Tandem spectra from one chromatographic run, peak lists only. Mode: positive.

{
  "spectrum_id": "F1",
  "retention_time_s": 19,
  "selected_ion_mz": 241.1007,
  "ms2": [[81.0333, 345], [95.0481, 137], [112.0395, 235], [122.0231, 191], [125.0050, 999], [140.0349, 104], [147.0591, 428], [150.0540, 224], [166.0967, 638], [212.1026, 420]]
}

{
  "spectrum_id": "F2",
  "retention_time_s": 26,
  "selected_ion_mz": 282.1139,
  "ms2": [[110.0709, 264], [123.0790, 999], [124.0867, 283], [125.0041, 322], [144.0479, 98], [145.0281, 520], [147.0587, 107], [208.9897, 327], [226.9998, 275], [238.1165, 114]]
}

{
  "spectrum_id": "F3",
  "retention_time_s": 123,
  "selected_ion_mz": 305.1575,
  "ms2": [[86.0952, 44], [109.0681, 52], [123.0801, 69], [137.0604, 83], [207.0549, 44], [249.1177, 56], [305.1573, 999]]
}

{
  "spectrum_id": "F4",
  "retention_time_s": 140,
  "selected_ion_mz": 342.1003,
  "ms2": [[120.0437, 247], [152.0564, 199], [163.0627, 321], [165.0642, 227], [166.0725, 437], [176.0591, 245], [180.0885, 999], [295.0934, 218], [299.1246, 576], [327.1221, 609]]
}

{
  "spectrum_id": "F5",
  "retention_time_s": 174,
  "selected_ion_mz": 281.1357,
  "ms2": [[92.0490, 243], [108.0447, 619], [123.0802, 96], [124.0865, 999], [125.0888, 89], [156.0115, 404], [186.0323, 292], [204.0437, 377], [213.1138, 185], [279.0909, 92]]
}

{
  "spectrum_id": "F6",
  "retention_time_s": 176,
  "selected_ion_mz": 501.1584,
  "ms2": [[174.9698, 169], [182.9969, 108], [193.0950, 35], [251.1231, 29], [267.1192, 59], [269.0844, 30], [314.9265, 32], [317.0851, 43], [339.1024, 38], [501.1581, 999]]
}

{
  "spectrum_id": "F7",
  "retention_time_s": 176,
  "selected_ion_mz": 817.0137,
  "ms2": [[221.0183, 96], [238.9843, 88], [240.9815, 50], [419.0039, 999], [420.0078, 134], [421.0011, 833], [422.0046, 124], [422.9981, 203]]
}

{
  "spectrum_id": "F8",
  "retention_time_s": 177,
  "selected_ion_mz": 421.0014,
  "ms2": [[182.9958, 140], [203.0062, 93], [219.0186, 108], [221.0179, 999], [223.0160, 191], [238.9845, 799], [239.9894, 103], [240.9822, 655], [419.0041, 520], [421.0022, 904]]
}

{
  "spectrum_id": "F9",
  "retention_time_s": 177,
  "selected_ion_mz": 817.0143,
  "ms2": [[221.0188, 101], [238.9846, 89], [240.9821, 53], [419.0036, 999], [420.0079, 141], [421.0013, 857], [422.0048, 123], [422.9985, 207]]
}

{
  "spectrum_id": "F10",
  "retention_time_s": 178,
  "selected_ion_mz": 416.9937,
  "ms2": [[110.9761, 188], [158.9955, 159], [182.9961, 333], [201.0045, 377], [218.9729, 207], [219.0166, 287], [221.0186, 871], [236.9852, 210], [238.9850, 999], [290.9911, 141]]
}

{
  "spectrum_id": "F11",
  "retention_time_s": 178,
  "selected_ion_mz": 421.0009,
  "ms2": [[85.0286, 71], [182.9985, 87], [201.0056, 121], [219.0186, 80], [221.0186, 958], [223.0155, 334], [238.9841, 722], [240.9808, 584], [419.0025, 625], [420.9996, 999]]
}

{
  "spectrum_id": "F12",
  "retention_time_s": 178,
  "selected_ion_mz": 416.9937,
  "ms2": [[85.0286, 232], [145.0038, 227], [163.0140, 187], [182.9959, 409], [198.9905, 259], [201.0049, 394], [219.0167, 323], [221.0176, 813], [236.9828, 231], [238.9837, 999]]
}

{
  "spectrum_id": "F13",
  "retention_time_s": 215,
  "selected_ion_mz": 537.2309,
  "ms2": [[295.1160, 58], [477.2278, 121], [481.2660, 50], [523.2712, 161], [535.2357, 999], [537.2324, 225]]
}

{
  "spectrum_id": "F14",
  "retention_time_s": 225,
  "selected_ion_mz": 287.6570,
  "ms2": [[96.0809, 86], [124.0755, 525], [125.0052, 87], [126.0132, 90], [159.0915, 88], [162.0915, 151], [166.0866, 266], [219.1129, 999], [220.1161, 117], [262.1553, 93]]
}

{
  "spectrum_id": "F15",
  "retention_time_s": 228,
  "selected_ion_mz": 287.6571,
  "ms2": [[96.0807, 96], [124.0756, 551], [125.0050, 96], [159.0914, 102], [160.0986, 95], [162.0911, 118], [166.0863, 303], [219.1126, 999], [220.1171, 145], [262.1555, 100]]
}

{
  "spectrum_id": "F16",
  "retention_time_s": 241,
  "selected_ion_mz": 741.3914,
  "ms2": [[741.3912, 999]]
}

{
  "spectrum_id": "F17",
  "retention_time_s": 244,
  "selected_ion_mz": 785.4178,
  "ms2": [[785.4181, 999]]
}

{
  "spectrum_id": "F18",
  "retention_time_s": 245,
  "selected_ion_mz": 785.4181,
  "ms2": [[133.0862, 10], [785.4183, 999]]
}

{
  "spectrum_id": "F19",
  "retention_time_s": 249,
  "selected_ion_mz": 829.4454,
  "ms2": [[133.0863, 8], [829.4451, 999]]
}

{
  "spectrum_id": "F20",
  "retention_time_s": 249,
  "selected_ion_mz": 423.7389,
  "ms2": [[89.0608, 264], [105.0339, 258], [133.0862, 158], [149.0611, 999], [150.0640, 110], [180.1025, 226], [233.0762, 195], [277.0985, 146], [347.1692, 150], [349.1846, 127]]
}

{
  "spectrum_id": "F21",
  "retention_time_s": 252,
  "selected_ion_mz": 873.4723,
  "ms2": [[133.0863, 10], [873.4717, 999]]
}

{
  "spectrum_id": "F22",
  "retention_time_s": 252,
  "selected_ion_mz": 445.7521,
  "ms2": [[89.0597, 765], [99.0444, 541], [111.0445, 605], [133.0869, 842], [233.0759, 999], [349.1843, 686], [393.2095, 582], [423.2093, 630], [435.2238, 949], [437.2375, 604]]
}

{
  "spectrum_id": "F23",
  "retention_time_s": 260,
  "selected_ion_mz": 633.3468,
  "ms2": [[89.0606, 45], [133.0871, 54], [343.1686, 23], [344.1761, 40], [437.2403, 19], [630.3356, 194], [630.8373, 112], [631.3386, 56], [631.8405, 18], [633.3441, 999]]
}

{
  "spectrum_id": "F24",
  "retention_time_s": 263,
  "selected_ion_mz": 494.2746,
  "ms2": [[89.0601, 35], [133.0873, 38], [144.0782, 18], [166.0911, 9], [177.1144, 24], [491.2653, 57], [491.7670, 33], [492.2604, 56], [492.7621, 24], [494.2747, 999]]
}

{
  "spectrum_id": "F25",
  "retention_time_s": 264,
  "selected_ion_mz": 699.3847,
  "ms2": [[89.0608, 36], [133.0872, 56], [177.1140, 22], [437.2404, 25], [481.2679, 28], [525.2940, 24], [696.3757, 167], [696.8781, 110], [697.3785, 61], [699.3851, 999]]
}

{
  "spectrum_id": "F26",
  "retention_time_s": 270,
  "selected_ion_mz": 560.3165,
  "ms2": [[89.0609, 22], [133.0875, 35], [144.0785, 13], [166.0930, 9], [177.1149, 18], [557.3076, 25], [557.8081, 18], [558.3052, 29], [558.8047, 10], [560.3167, 999]]
}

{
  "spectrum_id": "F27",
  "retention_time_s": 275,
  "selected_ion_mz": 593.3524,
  "ms2": [[343.1705, 999], [344.1739, 222], [466.2404, 93], [467.2471, 76], [591.3259, 145]]
}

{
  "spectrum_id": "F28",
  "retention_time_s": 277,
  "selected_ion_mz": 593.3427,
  "ms2": [[343.1714, 999], [344.1782, 918], [345.1817, 196], [466.2416, 54], [467.2481, 51], [468.2569, 185], [469.2636, 144], [470.2676, 40], [591.3271, 161], [593.3426, 293]]
}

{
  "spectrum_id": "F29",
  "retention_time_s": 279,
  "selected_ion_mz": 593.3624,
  "ms2": [[343.1827, 999], [344.1891, 692], [345.1960, 285], [466.2570, 57], [468.2720, 107], [469.2791, 94], [470.2883, 318], [471.2915, 76], [591.3468, 176], [593.3618, 160]]
}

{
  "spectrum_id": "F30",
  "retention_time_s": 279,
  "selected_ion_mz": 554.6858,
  "ms2": [[87.0485, 225], [89.0643, 885], [111.0491, 128], [133.0923, 999], [137.0663, 143], [155.0779, 129], [177.1209, 318], [437.2568, 105], [481.2861, 119], [525.3145, 130]]
}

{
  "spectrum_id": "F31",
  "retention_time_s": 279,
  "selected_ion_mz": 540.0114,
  "ms2": [[87.0483, 209], [89.0640, 976], [111.0496, 132], [113.0653, 99], [131.0762, 77], [133.0922, 999], [134.0965, 94], [137.0661, 121], [155.0783, 102], [177.1206, 301]]
}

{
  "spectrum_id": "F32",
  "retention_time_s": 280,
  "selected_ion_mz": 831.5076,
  "ms2": [[87.0482, 57], [89.0641, 217], [131.0764, 49], [133.0923, 463], [177.1207, 203], [221.1491, 46], [828.4874, 103], [828.9911, 88], [829.4917, 53], [831.4966, 999]]
}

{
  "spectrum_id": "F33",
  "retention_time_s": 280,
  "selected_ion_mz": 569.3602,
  "ms2": [[87.0488, 201], [89.0641, 725], [111.0491, 123], [133.0922, 999], [177.1206, 313], [349.2010, 119], [393.2292, 165], [437.2575, 226], [481.2854, 285], [525.3145, 290]]
}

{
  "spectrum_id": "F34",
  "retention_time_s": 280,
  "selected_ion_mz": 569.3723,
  "ms2": [[87.0498, 203], [89.0658, 873], [111.0515, 125], [133.0948, 999], [137.0690, 123], [155.0805, 110], [177.1241, 310], [437.2655, 103], [481.2945, 156], [525.3239, 153]]
}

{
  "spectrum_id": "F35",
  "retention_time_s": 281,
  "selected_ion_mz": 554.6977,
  "ms2": [[87.0502, 204], [89.0660, 832], [99.0511, 71], [111.0511, 111], [113.0676, 87], [131.0789, 79], [133.0949, 999], [137.0688, 114], [155.0806, 112], [177.1240, 279]]
}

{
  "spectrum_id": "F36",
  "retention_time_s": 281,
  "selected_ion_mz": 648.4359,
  "ms2": [[73.0330, 71], [80.0597, 113], [87.0499, 150], [89.0658, 678], [102.0744, 254], [124.0889, 260], [133.0948, 999], [146.1035, 110], [155.1093, 136], [177.1241, 379]]
}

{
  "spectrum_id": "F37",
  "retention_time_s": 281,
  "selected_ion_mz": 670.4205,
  "ms2": [[89.0657, 85], [102.0747, 21], [124.0890, 26], [133.0949, 172], [144.0861, 24], [155.1089, 19], [177.1241, 72], [221.1532, 20], [667.4104, 23], [670.4208, 999]]
}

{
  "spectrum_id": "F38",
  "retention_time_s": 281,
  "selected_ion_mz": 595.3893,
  "ms2": [[89.0658, 128], [133.0949, 170], [343.1889, 469], [344.1958, 999], [345.2019, 371], [468.2813, 180], [469.2877, 145], [470.2968, 359], [593.3727, 295], [595.3880, 225]]
}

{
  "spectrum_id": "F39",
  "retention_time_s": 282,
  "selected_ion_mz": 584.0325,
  "ms2": [[87.0480, 220], [89.0634, 839], [111.0483, 104], [133.0912, 999], [137.0652, 108], [177.1190, 322], [437.2531, 103], [481.2811, 143], [525.3105, 142], [569.3383, 123]]
}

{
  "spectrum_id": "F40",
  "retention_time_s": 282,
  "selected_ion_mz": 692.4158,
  "ms2": [[89.0634, 28], [133.0912, 46], [144.0827, 25], [166.0969, 19], [177.1190, 29], [188.1110, 13], [221.1469, 10], [689.4067, 25], [689.9084, 17], [692.4158, 999]]
}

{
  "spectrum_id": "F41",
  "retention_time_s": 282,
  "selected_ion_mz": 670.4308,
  "ms2": [[80.0581, 94], [87.0478, 110], [89.0633, 627], [102.0717, 252], [124.0857, 219], [133.0911, 999], [146.0999, 111], [155.1052, 148], [177.1189, 387], [221.1469, 75]]
}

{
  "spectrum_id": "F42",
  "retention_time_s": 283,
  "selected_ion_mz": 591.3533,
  "ms2": [[89.0635, 176], [133.0911, 229], [343.1793, 999], [344.1860, 768], [345.1916, 168], [468.2688, 138], [470.2831, 136], [481.2817, 122], [525.3098, 158], [569.3370, 140]]
}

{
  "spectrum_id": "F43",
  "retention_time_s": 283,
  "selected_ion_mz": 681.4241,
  "ms2": [[89.0635, 615], [133.0912, 999], [144.0824, 351], [166.0967, 240], [177.1189, 571], [188.1111, 118], [221.1466, 145], [677.8939, 140], [678.3942, 153], [679.3973, 90]]
}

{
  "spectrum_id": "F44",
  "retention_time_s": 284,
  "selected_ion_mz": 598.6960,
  "ms2": [[87.0458, 198], [89.0615, 826], [133.0883, 999], [137.0622, 116], [177.1154, 329], [345.1870, 220], [470.2745, 276], [471.2781, 133], [525.2990, 144], [595.3593, 166]]
}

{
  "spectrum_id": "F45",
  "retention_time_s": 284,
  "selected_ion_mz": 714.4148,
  "ms2": [[89.0616, 25], [133.0883, 46], [144.0796, 28], [166.0930, 23], [177.1153, 28], [188.1071, 13], [711.4052, 23], [711.9080, 16], [712.4089, 9], [714.4151, 999]]
}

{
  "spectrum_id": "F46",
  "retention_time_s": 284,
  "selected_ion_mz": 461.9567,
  "ms2": [[73.0297, 376], [80.0565, 193], [87.0463, 157], [89.0617, 999], [102.0695, 338], [124.0829, 253], [133.0881, 938], [134.0923, 72], [146.0961, 89], [177.1153, 267]]
}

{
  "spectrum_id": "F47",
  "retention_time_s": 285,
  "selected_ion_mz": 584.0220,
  "ms2": [[87.0465, 239], [89.0617, 791], [131.0718, 79], [133.0885, 999], [134.0926, 75], [137.0619, 92], [177.1151, 353], [481.2723, 102], [525.2975, 96], [569.3251, 111]]
}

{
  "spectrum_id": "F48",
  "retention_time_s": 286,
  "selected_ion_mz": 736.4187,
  "ms2": [[89.0606, 31], [133.0867, 69], [144.0774, 28], [166.0909, 27], [177.1134, 33], [188.1037, 15], [221.1400, 14], [733.4077, 21], [733.9122, 15], [736.4191, 999]]
}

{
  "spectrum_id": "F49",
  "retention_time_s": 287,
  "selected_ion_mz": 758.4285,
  "ms2": [[89.0598, 32], [133.0858, 64], [144.0771, 30], [166.0899, 24], [177.1121, 28], [188.1035, 16], [221.1396, 10], [755.4186, 25], [755.9196, 18], [758.4282, 999]]
}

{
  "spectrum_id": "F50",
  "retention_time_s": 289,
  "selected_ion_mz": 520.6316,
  "ms2": [[89.0601, 699], [102.0684, 93], [133.0865, 999], [144.0772, 409], [166.0904, 276], [174.0727, 136], [177.1128, 596], [188.1039, 119], [221.1391, 226], [517.9425, 88]]
}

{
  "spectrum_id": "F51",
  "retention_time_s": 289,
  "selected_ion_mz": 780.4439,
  "ms2": [[89.0601, 39], [133.0863, 74], [144.0776, 32], [166.0905, 29], [177.1129, 44], [188.1044, 13], [221.1401, 12], [777.4319, 19], [777.9382, 19], [780.4445, 999]]
}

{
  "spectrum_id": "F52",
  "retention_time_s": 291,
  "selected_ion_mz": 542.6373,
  "ms2": [[89.0607, 152], [124.0815, 32], [133.0871, 239], [144.0780, 94], [166.0915, 64], [177.1137, 158], [221.1398, 42], [540.6321, 280], [540.9663, 208], [542.6373, 999]]
}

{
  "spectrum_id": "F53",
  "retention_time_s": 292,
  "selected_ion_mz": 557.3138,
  "ms2": [[89.0606, 171], [124.0819, 43], [133.0872, 274], [144.0782, 93], [166.0916, 54], [177.1140, 148], [221.1408, 44], [555.3076, 220], [555.6428, 166], [557.3135, 999]]
}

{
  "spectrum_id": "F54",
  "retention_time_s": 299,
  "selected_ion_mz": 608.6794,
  "ms2": [[73.0260, 148], [80.0516, 156], [87.0408, 135], [89.0565, 689], [102.0637, 308], [124.0758, 289], [133.0809, 999], [177.1055, 348], [180.0953, 450], [303.1592, 155]]
}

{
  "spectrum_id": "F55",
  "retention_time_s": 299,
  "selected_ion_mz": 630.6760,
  "ms2": [[89.0565, 615], [102.0637, 196], [124.0760, 196], [133.0809, 999], [144.0716, 263], [146.0882, 122], [166.0838, 179], [177.1055, 532], [221.1303, 143], [628.9902, 111]]
}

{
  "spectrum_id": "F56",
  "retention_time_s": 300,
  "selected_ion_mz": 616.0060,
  "ms2": [[87.0410, 130], [89.0566, 619], [102.0636, 242], [103.0352, 139], [124.0759, 282], [133.0810, 999], [144.0716, 224], [146.0878, 131], [177.1057, 477], [221.1307, 132]]
}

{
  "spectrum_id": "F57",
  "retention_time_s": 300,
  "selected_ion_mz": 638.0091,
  "ms2": [[89.0564, 569], [102.0636, 233], [124.0760, 255], [133.0809, 999], [144.0717, 219], [146.0887, 121], [155.0935, 111], [166.0836, 154], [177.1056, 510], [221.1303, 119]]
}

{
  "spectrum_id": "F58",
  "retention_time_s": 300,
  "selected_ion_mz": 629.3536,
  "ms2": [[87.0410, 97], [89.0566, 649], [102.0638, 274], [124.0761, 212], [133.0808, 999], [144.0715, 257], [146.0882, 134], [166.0838, 171], [177.1056, 546], [221.1299, 142]]
}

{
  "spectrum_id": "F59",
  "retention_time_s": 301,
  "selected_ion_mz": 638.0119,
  "ms2": [[73.0239, 123], [80.0497, 124], [87.0390, 140], [89.0543, 719], [102.0612, 311], [124.0728, 291], [133.0774, 999], [146.0844, 133], [155.0889, 114], [177.1008, 408]]
}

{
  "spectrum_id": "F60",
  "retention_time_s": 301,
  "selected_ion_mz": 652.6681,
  "ms2": [[89.0542, 565], [102.0612, 191], [124.0726, 243], [133.0774, 999], [144.0679, 227], [146.0844, 132], [155.0894, 105], [166.0795, 172], [177.1009, 509], [221.1247, 129]]
}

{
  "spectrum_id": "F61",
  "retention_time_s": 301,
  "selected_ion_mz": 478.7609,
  "ms2": [[73.0237, 392], [80.0496, 221], [87.0384, 187], [89.0543, 999], [102.0610, 431], [124.0725, 277], [133.0773, 998], [134.0809, 85], [146.0846, 129], [177.1009, 326]]
}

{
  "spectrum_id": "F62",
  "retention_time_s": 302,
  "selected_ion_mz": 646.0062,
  "ms2": [[73.0241, 96], [89.0542, 699], [102.0610, 227], [124.0725, 272], [133.0773, 999], [144.0677, 283], [146.0845, 120], [166.0793, 133], [177.1008, 551], [221.1245, 153]]
}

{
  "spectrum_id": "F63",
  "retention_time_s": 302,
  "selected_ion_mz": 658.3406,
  "ms2": [[89.0541, 603], [102.0612, 168], [124.0728, 204], [133.0772, 999], [144.0678, 278], [146.0847, 134], [166.0796, 192], [177.1010, 554], [188.0913, 105], [221.1239, 156]]
}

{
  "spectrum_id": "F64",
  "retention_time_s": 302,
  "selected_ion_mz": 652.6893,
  "ms2": [[73.0242, 138], [80.0500, 125], [87.0390, 145], [89.0545, 712], [102.0616, 283], [124.0734, 287], [133.0781, 999], [146.0852, 140], [155.0896, 118], [177.1018, 365]]
}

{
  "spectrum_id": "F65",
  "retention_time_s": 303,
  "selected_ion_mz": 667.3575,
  "ms2": [[80.0500, 113], [87.0390, 120], [89.0545, 585], [102.0616, 296], [124.0734, 293], [133.0780, 999], [144.0684, 112], [146.0852, 147], [155.0897, 130], [177.1017, 437]]
}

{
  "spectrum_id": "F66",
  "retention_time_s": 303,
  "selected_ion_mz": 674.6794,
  "ms2": [[89.0546, 409], [102.0616, 133], [124.0732, 158], [133.0780, 699], [144.0681, 219], [166.0800, 151], [177.1015, 402], [221.1253, 100], [672.6658, 94], [674.6716, 999]]
}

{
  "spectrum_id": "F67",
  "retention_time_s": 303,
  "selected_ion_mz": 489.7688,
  "ms2": [[73.0243, 357], [80.0500, 188], [87.0383, 155], [89.0546, 999], [102.0616, 330], [124.0735, 228], [133.0779, 939], [146.0851, 135], [177.1021, 298], [261.0949, 116]]
}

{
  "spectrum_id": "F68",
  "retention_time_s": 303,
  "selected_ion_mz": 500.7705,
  "ms2": [[73.0242, 332], [80.0499, 249], [87.0387, 153], [89.0544, 978], [102.0615, 419], [124.0733, 315], [133.0779, 999], [146.0856, 82], [177.1015, 353], [261.0944, 318]]
}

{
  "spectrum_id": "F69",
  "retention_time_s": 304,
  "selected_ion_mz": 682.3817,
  "ms2": [[80.0512, 122], [87.0401, 149], [89.0557, 698], [102.0631, 284], [124.0750, 287], [133.0799, 999], [144.0707, 105], [146.0873, 137], [155.0921, 131], [177.1041, 427]]
}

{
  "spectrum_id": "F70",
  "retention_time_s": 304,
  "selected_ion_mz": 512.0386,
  "ms2": [[73.0254, 317], [80.0513, 183], [87.0399, 181], [89.0559, 919], [102.0629, 366], [124.0751, 330], [133.0798, 999], [134.0833, 76], [146.0872, 113], [177.1039, 378]]
}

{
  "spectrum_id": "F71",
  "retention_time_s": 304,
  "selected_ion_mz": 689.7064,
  "ms2": [[89.0556, 579], [102.0628, 165], [124.0748, 224], [133.0799, 999], [144.0705, 307], [146.0869, 129], [166.0821, 193], [177.1044, 532], [188.0946, 119], [221.1287, 142]]
}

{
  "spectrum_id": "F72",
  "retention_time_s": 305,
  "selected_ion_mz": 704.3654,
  "ms2": [[89.0559, 275], [124.0749, 112], [133.0798, 511], [144.0705, 158], [166.0824, 121], [177.1041, 274], [221.1283, 76], [702.0248, 75], [702.3597, 92], [704.3652, 999]]
}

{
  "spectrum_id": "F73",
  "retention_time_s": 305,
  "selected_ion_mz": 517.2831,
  "ms2": [[73.0253, 264], [80.0510, 220], [87.0404, 165], [89.0559, 870], [102.0631, 357], [124.0750, 361], [133.0798, 999], [144.0702, 166], [146.0869, 143], [177.1040, 440]]
}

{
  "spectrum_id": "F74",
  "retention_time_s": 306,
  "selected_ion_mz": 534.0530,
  "ms2": [[73.0260, 275], [80.0516, 165], [87.0409, 164], [89.0565, 846], [102.0638, 337], [124.0760, 332], [133.0809, 999], [144.0716, 75], [146.0883, 112], [177.1057, 385]]
}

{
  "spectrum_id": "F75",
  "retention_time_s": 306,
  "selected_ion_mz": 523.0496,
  "ms2": [[73.0260, 315], [80.0519, 190], [87.0410, 175], [89.0564, 944], [102.0638, 367], [124.0760, 340], [133.0809, 999], [144.0711, 71], [146.0880, 101], [177.1058, 386]]
}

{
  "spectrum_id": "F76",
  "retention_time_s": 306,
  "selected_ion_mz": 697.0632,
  "ms2": [[87.0410, 154], [89.0564, 620], [102.0637, 300], [124.0759, 307], [133.0811, 999], [144.0710, 124], [146.0880, 138], [155.0934, 120], [177.1058, 414], [221.1308, 116]]
}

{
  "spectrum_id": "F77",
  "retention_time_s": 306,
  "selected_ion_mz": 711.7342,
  "ms2": [[80.0516, 121], [87.0408, 118], [89.0566, 561], [102.0637, 255], [124.0759, 285], [133.0809, 999], [146.0882, 155], [155.0928, 121], [177.1054, 467], [221.1297, 107]]
}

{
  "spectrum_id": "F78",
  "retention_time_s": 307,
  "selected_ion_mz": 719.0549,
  "ms2": [[89.0565, 444], [102.0633, 117], [124.0756, 159], [133.0810, 735], [144.0718, 235], [166.0838, 164], [177.1057, 387], [188.0963, 122], [221.1306, 127], [719.0452, 999]]
}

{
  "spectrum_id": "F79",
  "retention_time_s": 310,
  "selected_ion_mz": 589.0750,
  "ms2": [[73.0247, 218], [80.0504, 151], [87.0395, 151], [89.0550, 743], [102.0621, 339], [124.0739, 343], [133.0787, 999], [146.0859, 137], [155.0903, 85], [177.1026, 392]]
}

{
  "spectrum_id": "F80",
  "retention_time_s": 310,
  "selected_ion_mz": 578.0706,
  "ms2": [[73.0247, 242], [80.0504, 175], [87.0396, 179], [89.0551, 791], [102.0620, 386], [124.0739, 360], [133.0787, 999], [146.0858, 149], [155.0908, 89], [177.1027, 376]]
}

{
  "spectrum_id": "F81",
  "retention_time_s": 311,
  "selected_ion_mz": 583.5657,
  "ms2": [[73.0249, 178], [80.0505, 164], [87.0395, 154], [89.0550, 838], [102.0620, 341], [124.0741, 309], [133.0787, 999], [144.0690, 169], [146.0860, 152], [177.1026, 466]]
}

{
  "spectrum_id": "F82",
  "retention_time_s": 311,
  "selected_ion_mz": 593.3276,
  "ms2": [[73.0247, 160], [80.0504, 120], [87.0396, 125], [89.0550, 679], [102.0620, 284], [124.0740, 332], [133.0787, 999], [144.0691, 159], [146.0858, 157], [177.1026, 477]]
}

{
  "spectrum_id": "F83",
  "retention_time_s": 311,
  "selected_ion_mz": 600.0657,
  "ms2": [[73.0248, 171], [80.0504, 134], [87.0396, 145], [89.0550, 692], [102.0621, 342], [124.0740, 357], [133.0787, 999], [146.0859, 143], [155.0906, 100], [177.1027, 383]]
}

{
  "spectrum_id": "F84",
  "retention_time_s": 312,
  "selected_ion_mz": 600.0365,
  "ms2": [[73.0192, 194], [80.0443, 168], [87.0330, 148], [89.0483, 729], [102.0544, 371], [124.0646, 356], [133.0687, 999], [146.0746, 160], [155.0788, 97], [177.0893, 361]]
}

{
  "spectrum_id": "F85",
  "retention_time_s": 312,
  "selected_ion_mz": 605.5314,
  "ms2": [[73.0191, 173], [80.0445, 178], [87.0330, 156], [89.0483, 772], [102.0545, 357], [124.0646, 328], [133.0687, 999], [144.0580, 158], [146.0750, 170], [177.0891, 443]]
}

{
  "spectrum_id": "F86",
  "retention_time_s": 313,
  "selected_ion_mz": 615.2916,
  "ms2": [[73.0192, 143], [87.0329, 141], [89.0482, 709], [102.0543, 329], [124.0645, 349], [133.0686, 999], [144.0583, 179], [146.0747, 168], [166.0687, 125], [177.0893, 488]]
}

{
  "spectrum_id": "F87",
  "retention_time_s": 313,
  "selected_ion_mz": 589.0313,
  "ms2": [[73.0192, 209], [80.0441, 155], [89.0483, 759], [102.0542, 375], [124.0644, 312], [133.0687, 999], [146.0750, 127], [177.0896, 389], [464.1597, 202], [466.1736, 264]]
}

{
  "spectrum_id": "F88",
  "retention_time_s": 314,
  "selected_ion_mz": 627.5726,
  "ms2": [[73.0226, 172], [80.0480, 161], [87.0370, 138], [89.0526, 714], [102.0593, 309], [124.0705, 328], [133.0751, 999], [144.0651, 183], [146.0818, 181], [177.0978, 453]]
}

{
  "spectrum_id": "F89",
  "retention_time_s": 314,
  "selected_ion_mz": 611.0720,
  "ms2": [[73.0228, 177], [80.0482, 183], [87.0373, 165], [89.0526, 739], [102.0594, 372], [124.0708, 366], [133.0751, 999], [146.0818, 139], [166.0739, 205], [177.0978, 359]]
}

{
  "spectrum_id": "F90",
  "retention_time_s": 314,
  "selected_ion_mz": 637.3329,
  "ms2": [[73.0226, 152], [87.0371, 139], [89.0526, 692], [102.0594, 301], [124.0704, 336], [133.0750, 999], [144.0653, 174], [146.0817, 195], [177.0977, 494], [221.1207, 123]]
}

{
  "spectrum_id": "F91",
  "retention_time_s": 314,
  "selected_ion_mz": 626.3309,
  "ms2": [[73.0225, 158], [87.0376, 125], [89.0525, 678], [102.0594, 345], [124.0708, 331], [133.0749, 999], [144.0651, 210], [146.0819, 170], [177.0977, 418], [622.9816, 158]]
}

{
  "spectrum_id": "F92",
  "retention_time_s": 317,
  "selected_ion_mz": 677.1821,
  "ms2": [[73.0310, 155], [80.0573, 134], [87.0470, 147], [89.0627, 639], [102.0709, 327], [124.0847, 338], [133.0902, 999], [146.0986, 169], [155.1039, 120], [177.1180, 414]]
}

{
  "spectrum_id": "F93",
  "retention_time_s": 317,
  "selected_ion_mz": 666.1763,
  "ms2": [[73.0311, 151], [80.0573, 140], [87.0469, 141], [89.0627, 638], [102.0709, 357], [124.0845, 386], [133.0901, 999], [146.0984, 172], [155.1042, 128], [177.1177, 399]]
}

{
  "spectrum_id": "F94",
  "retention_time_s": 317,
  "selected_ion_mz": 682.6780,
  "ms2": [[73.0310, 128], [80.0573, 118], [87.0471, 145], [89.0627, 633], [102.0709, 317], [124.0846, 335], [133.0901, 999], [144.0814, 146], [146.0984, 186], [177.1178, 458]]
}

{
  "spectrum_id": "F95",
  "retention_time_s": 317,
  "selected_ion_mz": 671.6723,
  "ms2": [[73.0313, 150], [80.0572, 133], [87.0469, 133], [89.0626, 689], [102.0707, 378], [124.0846, 348], [133.0900, 999], [144.0811, 117], [146.0982, 191], [177.1178, 414]]
}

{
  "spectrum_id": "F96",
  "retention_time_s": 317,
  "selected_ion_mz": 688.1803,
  "ms2": [[73.0311, 135], [80.0572, 122], [87.0471, 137], [89.0627, 613], [102.0708, 338], [124.0845, 365], [133.0901, 999], [146.0985, 184], [155.1040, 128], [177.1179, 415]]
}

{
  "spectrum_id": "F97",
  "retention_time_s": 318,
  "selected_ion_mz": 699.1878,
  "ms2": [[73.0301, 145], [80.0563, 129], [87.0459, 146], [89.0616, 632], [102.0696, 333], [124.0830, 367], [133.0884, 999], [146.0965, 180], [155.1020, 117], [177.1156, 396]]
}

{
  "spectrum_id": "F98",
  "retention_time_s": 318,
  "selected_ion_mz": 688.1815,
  "ms2": [[73.0300, 135], [80.0563, 136], [87.0460, 145], [89.0616, 598], [102.0695, 339], [124.0830, 379], [133.0884, 999], [146.0965, 184], [155.1019, 122], [177.1157, 413]]
}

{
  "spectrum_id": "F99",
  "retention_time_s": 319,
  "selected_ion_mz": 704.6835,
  "ms2": [[73.0302, 131], [80.0563, 132], [87.0460, 160], [89.0615, 703], [102.0695, 352], [124.0830, 380], [133.0884, 999], [144.0796, 108], [146.0967, 200], [177.1156, 450]]
}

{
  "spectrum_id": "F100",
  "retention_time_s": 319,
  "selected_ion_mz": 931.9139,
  "ms2": [[87.0457, 136], [89.0616, 439], [102.0696, 192], [124.0833, 258], [131.0724, 81], [133.0885, 999], [146.0965, 184], [155.1018, 163], [177.1158, 497], [221.1432, 145]]
}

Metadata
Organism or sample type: Homo sapiens
Mass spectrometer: maXis
Run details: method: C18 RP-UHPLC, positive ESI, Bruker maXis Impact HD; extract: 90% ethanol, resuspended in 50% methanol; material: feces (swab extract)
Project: feeding study
